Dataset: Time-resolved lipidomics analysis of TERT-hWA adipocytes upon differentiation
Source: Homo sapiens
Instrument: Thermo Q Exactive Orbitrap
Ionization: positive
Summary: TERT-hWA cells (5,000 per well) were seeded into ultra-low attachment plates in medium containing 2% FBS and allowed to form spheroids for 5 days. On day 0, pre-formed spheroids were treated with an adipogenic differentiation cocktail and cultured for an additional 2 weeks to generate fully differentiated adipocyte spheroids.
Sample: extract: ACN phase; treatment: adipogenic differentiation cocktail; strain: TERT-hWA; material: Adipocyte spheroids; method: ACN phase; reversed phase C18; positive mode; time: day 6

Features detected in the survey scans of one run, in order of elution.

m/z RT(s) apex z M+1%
286.1654 770 3.2e4 - -
698.7923 773 4.1e4 - -
810.5999 776 1.3e5 1 46
768.5532 776 7.3e4 - -
840.6483 776 4.4e4 - -
355.2810 776 4.0e4 - -
488.5046 778 7.1e4 - -
470.8128 781 4.0e4 - -
785.6542 784 8.8e4 1 51
468.8908 784 4.5e4 - -
635.8807 784 3.6e4 - -
590.5535 787 7.3e4 - -
780.5913 787 7.2e4 - -
335.1750 787 4.4e4 - -
419.3523 789 1.1e5 - -
943.7376 789 9.4e4 1 60
759.6388 789 5.1e4 - -
468.8156 789 4.6e4 - -
538.8010 789 4.3e4 - -
373.0701 789 4.0e4 - -
390.2493 789 3.6e4 - -
402.8251 792 4.0e4 - -
381.3413 792 3.7e4 - -
786.2540 795 9.9e4 - -
470.2464 795 4.0e4 - -
322.2955 795 3.6e4 - -
373.1397 797 4.2e4 - -
302.2330 797 3.6e4 - -
763.6050 800 7.8e4 - -
799.6705 803 6.2e4 - -
286.2745 803 4.7e4 - -
541.4514 803 4.6e4 - -
271.2272 803 4.4e4 - -
320.2437 803 4.1e4 - -
604.7905 803 3.6e4 - -
359.2543 805 4.6e4 - -
293.2102 805 4.1e4 - -
536.8039 805 3.9e4 - -
332.0060 805 3.8e4 - -
495.8346 805 3.7e4 - -
